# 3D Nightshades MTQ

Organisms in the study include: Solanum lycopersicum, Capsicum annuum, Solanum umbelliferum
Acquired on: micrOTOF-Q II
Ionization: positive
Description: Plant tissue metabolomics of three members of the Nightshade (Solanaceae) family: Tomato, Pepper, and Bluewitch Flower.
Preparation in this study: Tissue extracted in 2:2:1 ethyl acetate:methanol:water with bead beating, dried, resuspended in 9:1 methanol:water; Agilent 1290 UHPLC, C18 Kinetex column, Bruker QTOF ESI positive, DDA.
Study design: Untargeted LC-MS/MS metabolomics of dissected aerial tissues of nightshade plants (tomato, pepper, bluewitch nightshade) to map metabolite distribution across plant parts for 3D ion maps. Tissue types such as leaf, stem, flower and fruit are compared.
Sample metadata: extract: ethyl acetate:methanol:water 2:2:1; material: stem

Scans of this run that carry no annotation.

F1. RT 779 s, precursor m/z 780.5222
184.074;100 / 185.075;5 / 275.198;5 /
331.262;44 / 332.262;12 / 337.269;5 /
369.271;5 / 387.289;18 / 405.286;6 /
667.529;5

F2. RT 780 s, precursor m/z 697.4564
135.115;6 / 137.128;6 / 261.215;11 /
263.239;12 / 337.271;31 / 338.276;8 /
339.285;6 / 599.500;100 / 600.505;39 /
601.507;20

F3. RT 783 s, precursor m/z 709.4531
169.026;10 / 261.222;16 / 263.236;10 /
335.258;17 / 337.273;19 / 595.467;11 /
597.483;100 / 598.489;39 / 599.490;11 /
601.513;11

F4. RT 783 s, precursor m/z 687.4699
137.132;3 / 169.026;8 / 239.242;5 /
245.228;3 / 263.237;7 / 313.275;13 /
337.275;5 / 575.502;100 / 576.502;47 /
577.511;9

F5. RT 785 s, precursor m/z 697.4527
149.131;12 / 261.227;9 / 263.234;25 /
264.233;11 / 337.274;37 / 338.272;10 /
597.469;14 / 599.505;100 / 600.505;71 /
601.522;18

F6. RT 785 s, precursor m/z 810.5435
114.097;5 / 124.087;100 / 125.083;11 /
184.077;9 / 313.272;10 / 575.500;54 /
576.493;27 / 577.490;9 / 597.490;7 /
701.626;8

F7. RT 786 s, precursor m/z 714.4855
169.025;18 / 263.236;15 / 337.278;15 /
339.288;16 / 598.481;14 / 599.492;29 /
601.517;100 / 602.516;42 / 603.525;22 /
604.536;11

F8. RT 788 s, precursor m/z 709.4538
135.116;6 / 169.029;8 / 261.221;16 /
263.240;13 / 335.263;17 / 337.277;14 /
595.468;12 / 597.488;100 / 598.491;46 /
599.492;15

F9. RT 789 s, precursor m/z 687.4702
169.028;6 / 239.239;4 / 245.231;2 /
263.239;5 / 313.275;15 / 314.277;3 /
337.276;6 / 575.503;100 / 576.504;39 /
577.504;7

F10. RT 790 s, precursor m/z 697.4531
135.117;14 / 261.230;13 / 263.242;18 /
337.274;38 / 338.280;14 / 339.289;13 /
575.503;10 / 599.502;100 / 600.504;54 /
601.506;29

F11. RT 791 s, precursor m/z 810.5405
123.091;13 / 124.086;100 / 125.088;32 /
192.056;6 / 277.186;6 / 278.187;5 /
314.284;9 / 575.501;47 / 576.495;8 /
597.481;8

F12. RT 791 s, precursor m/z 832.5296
123.092;10 / 124.087;100 / 142.120;12 /
146.084;13 / 263.237;18 / 313.281;11 /
573.478;17 / 575.507;20 / 597.481;27 /
598.504;19

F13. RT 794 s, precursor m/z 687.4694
169.029;7 / 239.238;6 / 263.237;11 /
313.275;14 / 314.276;3 / 319.257;4 /
337.274;4 / 575.500;100 / 576.503;38 /
577.511;7

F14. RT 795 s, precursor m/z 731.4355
134.983;26 / 313.269;19 / 451.223;13 /
469.220;14 / 575.500;100 / 576.503;41 /
597.479;47 / 598.489;26 / 619.474;51 /
620.471;36

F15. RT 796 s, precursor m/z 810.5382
123.093;9 / 124.087;100 / 125.086;7 /
277.177;6 / 313.289;7 / 575.505;42 /
576.504;31 / 577.510;9 / 597.498;12 /
598.478;8

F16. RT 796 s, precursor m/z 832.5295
124.087;100 / 125.084;11 / 142.125;11 /
146.082;15 / 169.026;7 / 263.237;15 /
575.500;27 / 597.482;43 / 598.482;11 /
599.504;8

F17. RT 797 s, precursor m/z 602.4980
265.260;19 / 431.181;28 / 459.220;22 /
460.215;22 / 461.226;29 / 473.235;18 /
487.237;15 / 505.226;30 / 547.271;100 /
548.277;23

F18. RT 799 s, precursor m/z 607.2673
447.225;15 / 460.222;32 / 461.234;36 /
473.235;16 / 505.230;13 / 519.242;13 /
547.267;100 / 548.273;55 / 549.293;13 /
579.277;26

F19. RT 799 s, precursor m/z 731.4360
134.984;45 / 313.274;15 / 575.500;100 /
576.509;42 / 577.527;14 / 597.480;54 /
598.491;33 / 599.486;18 / 619.468;84 /
620.472;39

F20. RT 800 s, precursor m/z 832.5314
124.087;100 / 125.077;9 / 142.124;22 /
263.233;15 / 575.506;23 / 576.503;12 /
595.478;10 / 597.491;78 / 598.478;13 /
601.516;10

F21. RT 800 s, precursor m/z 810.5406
124.087;100 / 125.092;11 / 184.086;8 /
239.236;6 / 263.237;8 / 277.177;7 /
575.502;53 / 576.499;22 / 597.489;6 /
617.467;6

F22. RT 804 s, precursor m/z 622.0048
290.929;13 / 311.954;13 / 331.958;25 /
393.969;29 / 415.967;15 / 455.995;23 /
475.991;37 / 477.985;48 / 540.004;100 /
558.013;37

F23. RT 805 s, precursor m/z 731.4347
134.983;55 / 263.239;24 / 313.273;21 /
337.269;16 / 575.502;100 / 576.507;36 /
597.484;43 / 598.483;23 / 619.463;80 /
620.472;42

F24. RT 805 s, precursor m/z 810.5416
124.089;100 / 125.089;16 / 189.170;4 /
263.233;7 / 571.477;6 / 575.503;76 /
576.505;29 / 577.492;6 / 597.491;7 /
806.774;6

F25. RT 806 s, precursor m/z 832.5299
116.069;6 / 123.093;7 / 124.086;100 /
125.078;12 / 263.247;8 / 337.279;13 /
575.519;8 / 597.483;25 / 598.478;14 /
601.518;7

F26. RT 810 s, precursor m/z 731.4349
134.982;59 / 263.238;18 / 337.270;19 /
575.500;89 / 576.506;40 / 597.489;45 /
598.493;38 / 601.517;16 / 619.469;100 /
620.466;26

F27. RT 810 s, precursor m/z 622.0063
267.942;17 / 331.952;28 / 351.965;18 /
393.971;45 / 413.977;35 / 455.982;24 /
475.990;18 / 477.996;17 / 540.002;100 /
558.010;21

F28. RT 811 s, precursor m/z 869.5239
487.251;4 / 488.245;2 / 531.239;11 /
532.241;9 / 533.253;4 / 591.259;100 /
592.261;38 / 593.265;7 / 594.267;1 /
865.926;2

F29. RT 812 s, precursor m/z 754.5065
184.074;14 / 319.260;12 / 337.280;12 /
559.479;9 / 585.484;16 / 597.490;100 /
598.494;20 / 599.486;11 / 601.508;11 /
643.510;10

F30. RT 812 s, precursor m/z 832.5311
123.088;19 / 124.089;100 / 125.084;13 /
142.123;9 / 146.085;7 / 245.229;8 /
597.488;19 / 598.491;9 / 599.506;7 /
601.509;12

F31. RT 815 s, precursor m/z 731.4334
134.982;68 / 337.277;24 / 453.233;25 /
575.503;100 / 576.492;35 / 597.491;63 /
598.486;27 / 619.476;53 / 620.469;35 /
621.477;28

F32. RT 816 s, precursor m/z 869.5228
487.242;6 / 488.237;2 / 531.235;16 /
532.240;9 / 533.255;5 / 591.260;100 /
592.261;48 / 593.268;10 / 865.920;4 /
866.928;3

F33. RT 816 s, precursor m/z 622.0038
267.941;24 / 287.941;28 / 393.972;65 /
413.972;38 / 455.999;38 / 475.992;64 /
477.987;34 / 540.009;100 / 540.998;21 /
558.007;43

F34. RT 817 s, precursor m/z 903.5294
503.243;50 / 537.246;45 / 538.255;71 /
565.241;67 / 566.243;32 / 591.258;73 /
592.266;43 / 623.285;100 / 624.287;36 /
625.271;40

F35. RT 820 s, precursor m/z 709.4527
121.103;9 / 134.981;28 / 263.235;19 /
429.230;13 / 575.501;56 / 576.499;23 /
577.497;10 / 597.482;100 / 598.482;43 /
599.498;28

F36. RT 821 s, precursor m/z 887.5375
503.242;30 / 531.237;43 / 549.248;27 /
550.254;18 / 559.232;40 / 591.258;100 /
592.260;43 / 608.261;16 / 609.267;53 /
610.274;17

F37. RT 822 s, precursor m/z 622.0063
311.945;27 / 331.951;50 / 351.965;39 /
393.971;70 / 413.984;47 / 475.993;51 /
477.984;64 / 511.334;29 / 540.009;100 /
541.015;34

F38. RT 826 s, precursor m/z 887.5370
503.242;28 / 531.236;47 / 532.239;17 /
549.245;28 / 559.231;40 / 591.259;100 /
592.262;41 / 608.262;19 / 609.266;47 /
610.270;18

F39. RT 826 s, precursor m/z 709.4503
133.100;11 / 134.979;12 / 263.234;14 /
337.273;11 / 453.234;12 / 575.502;58 /
576.503;34 / 597.482;100 / 598.480;36 /
599.497;41

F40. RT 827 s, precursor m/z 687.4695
161.136;6 / 169.026;7 / 239.238;9 /
263.235;11 / 313.272;18 / 337.268;8 /
573.484;8 / 575.502;100 / 576.495;44 /
577.511;7

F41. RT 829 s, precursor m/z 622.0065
289.937;25 / 331.955;35 / 336.941;30 /
351.974;27 / 354.955;25 / 393.978;30 /
415.968;58 / 455.992;31 / 540.007;100 /
558.011;74

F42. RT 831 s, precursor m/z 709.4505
134.983;25 / 263.237;16 / 337.276;16 /
453.233;22 / 575.504;85 / 576.504;30 /
597.486;100 / 598.482;36 / 599.503;51 /
600.511;12

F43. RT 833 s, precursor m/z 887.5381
503.237;40 / 531.238;41 / 532.243;24 /
549.247;32 / 559.230;46 / 591.259;100 /
592.259;43 / 608.260;22 / 609.271;60 /
610.275;23

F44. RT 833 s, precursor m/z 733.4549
134.982;86 / 453.238;39 / 575.497;39 /
597.482;35 / 599.497;52 / 601.503;58 /
619.470;46 / 621.479;100 / 622.485;37 /
623.488;48

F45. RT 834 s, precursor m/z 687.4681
169.030;11 / 239.238;11 / 263.242;9 /
264.234;7 / 313.279;8 / 338.280;10 /
521.998;6 / 575.494;100 / 576.500;37 /
577.507;9

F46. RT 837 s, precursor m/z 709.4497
134.982;28 / 169.024;12 / 337.274;13 /
453.237;29 / 575.499;59 / 576.505;31 /
597.487;100 / 598.483;40 / 599.501;64 /
601.515;14

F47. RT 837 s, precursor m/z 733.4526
134.984;67 / 453.241;36 / 575.498;41 /
597.474;34 / 599.507;43 / 600.503;39 /
601.513;30 / 619.470;31 / 621.480;100 /
622.489;38

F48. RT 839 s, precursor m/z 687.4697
161.132;5 / 169.028;7 / 263.233;7 /
313.275;12 / 314.290;4 / 337.270;6 /
560.466;5 / 573.461;6 / 575.504;100 /
576.506;42

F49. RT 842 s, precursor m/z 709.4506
134.981;48 / 263.233;14 / 337.276;18 /
453.237;12 / 575.504;100 / 576.502;21 /
597.483;100 / 598.487;56 / 599.501;61 /
600.511;23

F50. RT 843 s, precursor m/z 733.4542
134.981;68 / 453.238;41 / 575.505;34 /
597.483;25 / 599.500;73 / 619.468;31 /
621.482;100 / 622.482;44 / 623.494;46 /
731.473;28

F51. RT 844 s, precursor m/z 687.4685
151.144;4 / 169.025;11 / 170.031;6 /
263.237;9 / 264.244;8 / 313.277;9 /
575.499;100 / 576.503;28 / 577.530;5

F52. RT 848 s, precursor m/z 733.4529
134.982;49 / 453.241;46 / 575.497;33 /
576.510;18 / 599.500;67 / 600.505;27 /
619.459;26 / 621.482;100 / 622.483;44 /
623.495;19

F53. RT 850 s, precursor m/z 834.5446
123.092;9 / 124.089;100 / 125.092;8 /
263.229;6 / 337.276;8 / 599.491;18 /
600.501;8 / 601.517;12 / 641.665;4 /
678.967;7

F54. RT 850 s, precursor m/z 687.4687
169.026;14 / 175.140;4 / 263.235;5 /
313.271;11 / 337.271;15 / 575.501;100 /
576.506;44 / 577.516;9 / 595.464;4

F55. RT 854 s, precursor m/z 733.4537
134.982;80 / 263.242;16 / 453.241;26 /
575.502;53 / 599.503;66 / 600.506;35 /
601.513;29 / 621.484;100 / 622.488;64 /
623.492;36

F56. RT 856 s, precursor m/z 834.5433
124.088;100 / 125.086;12 / 203.181;7 /
337.273;8 / 599.496;44 / 600.509;20 /
601.525;12 / 625.681;5 / 832.809;7

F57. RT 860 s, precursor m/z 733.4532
134.982;47 / 453.237;34 / 471.246;15 /
575.503;19 / 599.503;62 / 600.504;23 /
601.514;17 / 621.484;100 / 622.484;53 /
623.492;23

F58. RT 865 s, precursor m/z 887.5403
503.237;33 / 521.244;14 / 531.238;14 /
549.245;42 / 550.250;23 / 559.232;14 /
591.253;25 / 608.262;22 / 609.265;100 /
610.271;34

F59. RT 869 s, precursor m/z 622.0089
393.977;23 / 455.981;32 / 477.980;100 /
539.996;55 / 541.021;25 / 558.023;45

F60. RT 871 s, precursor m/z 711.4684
134.981;16 / 263.239;15 / 319.262;12 /
337.271;18 / 575.501;31 / 576.505;15 /
597.479;23 / 599.501;100 / 600.506;46 /
601.513;29
